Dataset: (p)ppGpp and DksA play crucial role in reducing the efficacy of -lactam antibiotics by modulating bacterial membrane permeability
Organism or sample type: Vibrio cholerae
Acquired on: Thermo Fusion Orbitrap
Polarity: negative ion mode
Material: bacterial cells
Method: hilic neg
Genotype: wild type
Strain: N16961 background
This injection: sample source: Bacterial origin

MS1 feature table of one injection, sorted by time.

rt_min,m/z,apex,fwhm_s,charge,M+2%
2.91,250.9732,2.1e4,20,-,-
2.91,199.0378,2.1e4,12,-,-
2.91,130.0508,2.0e4,9,-,-
2.91,466.3538,1.9e4,5,-,-
2.91,142.0508,1.8e4,16,-,-
2.91,649.7134,1.4e4,5,-,-
2.91,144.0301,1.3e4,9,-,-
2.91,85.0293,1.2e4,16,-,-
2.91,613.2656,1.1e4,7,-,-
2.91,156.0665,8.1e3,11,-,-
2.91,158.0821,6.0e3,7,-,-
2.91,199.0976,5.3e3,7,-,-
2.94,318.1672,4.5e4,7,-,-
2.94,185.0455,4.3e4,14,-,-
2.94,165.0226,4.2e4,7,-,-
2.94,171.0661,3.8e4,9,-,-
2.94,144.0665,3.6e4,7,-,-
2.94,244.1304,3.3e4,7,-,-
2.94,98.0246,3.1e4,76,-,-
2.94,304.1516,2.3e4,5,-,-
2.94,323.0887,2.2e4,7,-,-
2.94,627.2808,2.1e4,7,2,-
2.94,141.0556,2.1e4,12,-,-
2.94,601.2656,2.0e4,9,2,-
2.94,88.0038,1.9e4,9,-,-
2.94,392.1828,1.7e4,7,-,-
2.94,243.1240,1.6e4,7,-,-
2.94,127.0763,1.3e4,12,-,-
2.94,199.9693,1.3e4,11,-,-
2.94,328.1880,1.3e4,7,-,-
2.94,125.0970,1.2e4,5,-,-
2.94,179.0560,1.2e4,12,-,-
2.94,209.0126,1.1e4,9,-,-
2.94,339.0935,1.1e4,11,-,-
2.94,203.0561,9.1e3,7,-,-
2.94,275.0177,9.0e3,9,-,-
2.94,315.1677,8.7e3,11,-,-
2.94,173.0455,8.3e3,11,-,-
2.94,72.9929,7.8e3,43,-,-
2.94,345.1781,7.5e3,20,-,-
2.94,126.0195,6.3e3,11,-,-
2.94,82.0296,5.1e3,21,-,-
2.97,438.3224,2.5e4,5,-,-
2.97,452.3381,2.5e4,9,-,-
2.97,358.1986,1.6e4,18,-,-
2.97,332.1619,9.3e3,7,-,-
2.97,224.1657,6.5e3,66,-,-
2.97,159.0661,5.6e3,20,-,-
3.00,372.2143,3.5e4,11,-,-
3.00,282.9185,9.0e3,9,-,-
3.00,114.9801,8.1e3,14,-,-
3.00,158.9700,7.4e3,16,-,-
3.00,108.0215,7.2e3,218,-,-
3.00,672.4560,6.7e3,28,-,-
3.03,410.2220,2.6e4,9,-,-
3.03,213.9850,1.3e4,9,-,-
3.03,490.1620,1.3e4,9,-,-
3.03,160.9113,9.6e3,48,-,-
3.03,382.8865,9.0e3,43,-,-
3.03,293.0032,7.9e3,37,-,-
3.03,255.0888,7.9e3,27,-,-
3.03,96.0089,7.6e3,213,-,-
3.03,165.0321,7.4e3,14,-,-
3.03,173.0931,7.0e3,11,-,-
3.03,240.9523,6.2e3,39,-,-
3.03,298.1565,5.7e3,41,-,-
3.03,136.0403,5.3e3,34,-,-
3.03,417.2510,5.0e3,23,-,-
3.06,185.0568,3.2e4,9,-,-
3.06,207.0510,1.7e4,16,-,-
3.06,379.1010,1.6e4,7,-,-
3.06,244.9824,1.5e4,41,-,-
3.06,290.9972,1.4e4,7,-,-
3.06,213.0769,1.4e4,7,-,-
3.06,158.9117,1.1e4,44,-,-
3.06,223.0824,9.7e3,21,-,-
3.06,173.0091,8.0e3,7,-,-
3.06,720.4908,7.4e3,14,-,-
3.06,302.0664,6.7e3,11,-,-
3.06,169.0869,5.0e3,28,-,-
3.06,478.2945,4.6e3,12,-,-
3.09,289.0001,3.9e4,7,-,-
3.09,137.8917,1.6e4,12,-,-
3.09,191.0560,1.6e4,12,-,-
3.09,312.1722,1.5e4,21,-,-
3.09,316.7282,1.0e4,12,-,-
3.09,248.1739,9.7e3,78,-,-
3.09,141.0920,8.9e3,208,-,-
3.09,212.0751,8.6e3,50,-,-
3.09,298.7568,8.4e3,12,-,-
3.09,72.0089,7.9e3,124,-,-
3.09,190.8611,7.1e3,27,-,-
3.09,111.0086,6.9e3,28,-,-
3.09,90.9357,6.7e3,7,-,-
3.09,243.0063,6.2e3,23,-,-
3.09,414.8504,6.2e3,39,-,-
3.09,171.0775,5.5e3,14,-,-
3.09,661.4606,5.5e3,18,-,-
3.09,134.9255,5.2e3,11,-,-
3.09,219.1755,4.8e3,23,-,-
3.09,322.7441,4.8e3,7,-,-
3.12,135.8946,4.6e4,11,-,-
3.12,216.0514,3.4e4,12,-,-
3.12,205.1598,3.2e4,89,-,-
3.12,141.9236,3.2e4,87,-,-
3.12,184.8314,3.0e4,92,-,-
3.12,98.9667,2.6e4,16,-,-
3.12,411.1079,2.5e4,14,1,37
3.12,467.2442,2.2e4,46,1,-
3.12,132.9000,2.1e4,11,-,-
3.12,359.7160,1.7e4,82,-,-
3.12,257.0893,1.5e4,21,-,-
3.12,279.2331,1.4e4,121,-,-
3.12,375.1312,1.4e4,18,-,-
3.12,126.0171,1.3e4,58,-,-
3.12,340.0723,1.0e4,5,-,-
3.12,312.7337,9.6e3,16,-,-
3.12,238.8011,9.1e3,27,-,-
3.12,736.4096,8.9e3,18,-,-
3.12,372.9885,8.7e3,19,-,-
3.12,762.4250,8.6e3,14,-,-
3.12,207.1391,7.7e3,27,-,-
3.12,284.1617,7.1e3,11,-,-
3.12,116.0796,6.8e3,126,-,-
3.12,273.0262,6.5e3,7,-,-
3.12,374.9856,6.4e3,14,-,-
3.12,370.9914,6.0e3,18,-,-
3.12,435.6460,5.9e3,18,-,-
3.12,167.0019,5.8e3,9,-,-
3.12,583.5111,5.7e3,21,-,-
3.12,124.0402,5.6e3,39,-,-
3.12,390.2945,5.6e3,12,-,-
3.12,267.2331,5.5e3,18,-,-
3.12,645.4505,5.4e3,23,-,-
3.12,236.1055,4.9e3,11,-,-
3.15,242.9854,4.2e4,87,-,-
3.15,182.8345,3.7e4,34,-,-
3.15,195.8108,3.0e4,51,-,-
3.15,216.0990,2.4e4,9,-,-
3.15,191.1077,1.7e4,186,-,-
3.15,314.7311,1.3e4,12,-,-
3.15,135.9709,1.2e4,37,-,-
3.15,240.7982,9.9e3,19,-,-
3.15,406.9495,9.3e3,105,-,-
3.15,742.5398,7.2e3,41,-,-
3.15,388.6641,7.0e3,12,-,-
3.15,625.5054,6.9e3,53,-,-
3.15,435.1525,6.6e3,23,-,-
3.15,159.0410,6.5e3,7,-,-
3.15,745.5031,6.4e3,35,-,-
3.15,567.5372,6.3e3,19,-,-
3.15,581.5138,6.1e3,18,-,-
3.15,636.4167,6.0e3,18,-,-
3.15,672.9577,6.0e3,18,-,-
3.15,416.8475,5.8e3,43,-,-
3.15,92.0252,5.7e3,27,-,-
3.15,296.7598,5.4e3,7,-,-
3.18,261.1345,6.1e3,14,-,-
3.18,302.7462,5.4e3,19,-,-
3.18,491.6073,5.4e3,12,-,-
3.18,113.0355,5.3e3,12,-,-
3.18,102.0640,4.9e3,34,-,-
3.18,344.9312,4.7e3,23,-,-
3.21,293.0660,3.6e4,19,-,-
3.21,350.7576,6.7e3,14,-,-
3.21,348.9253,6.7e3,113,-,-
3.21,257.2399,6.6e3,136,-,-
3.21,200.1737,6.6e3,23,-,-
3.21,710.3492,4.8e3,9,-,-
3.21,206.1632,4.7e3,28,-,-
3.21,552.4978,4.7e3,18,-,-
3.24,117.9285,2.3e4,87,-,-
3.24,158.9390,1.5e4,30,-,-
3.24,295.0630,1.2e4,18,-,-
3.24,187.0611,1.1e4,16,-,-
3.24,177.0920,1.1e4,158,-,-
3.24,283.7862,9.9e3,83,-,-
3.24,160.9354,8.4e3,34,-,-
3.24,764.3137,7.6e3,18,-,-
3.24,394.6500,7.2e3,28,-,-
3.24,368.0253,6.2e3,32,-,-
3.24,209.8535,5.4e3,27,-,-
3.27,268.0710,1.5e4,34,-,-
3.27,352.7547,9.2e3,30,-,-
3.27,450.9156,9.1e3,32,-,-
3.27,171.9468,9.1e3,16,-,-
3.27,208.9347,7.8e3,23,-,-
3.27,194.9059,7.4e3,71,-,-
3.27,173.0042,7.1e3,28,-,-
3.27,100.9334,6.9e3,25,-,-
3.27,320.0850,6.5e3,16,-,-
3.27,143.9155,6.5e3,16,-,-
3.27,252.8192,6.4e3,18,-,-
3.27,424.9677,6.3e3,32,-,-
3.27,270.7906,6.1e3,18,-,-
3.27,170.0238,5.7e3,30,-,-
3.27,598.4772,5.6e3,27,-,-
3.27,474.8946,4.9e3,27,-,-
3.27,454.9100,4.9e3,14,-,-
3.27,470.5798,4.8e3,18,-,-
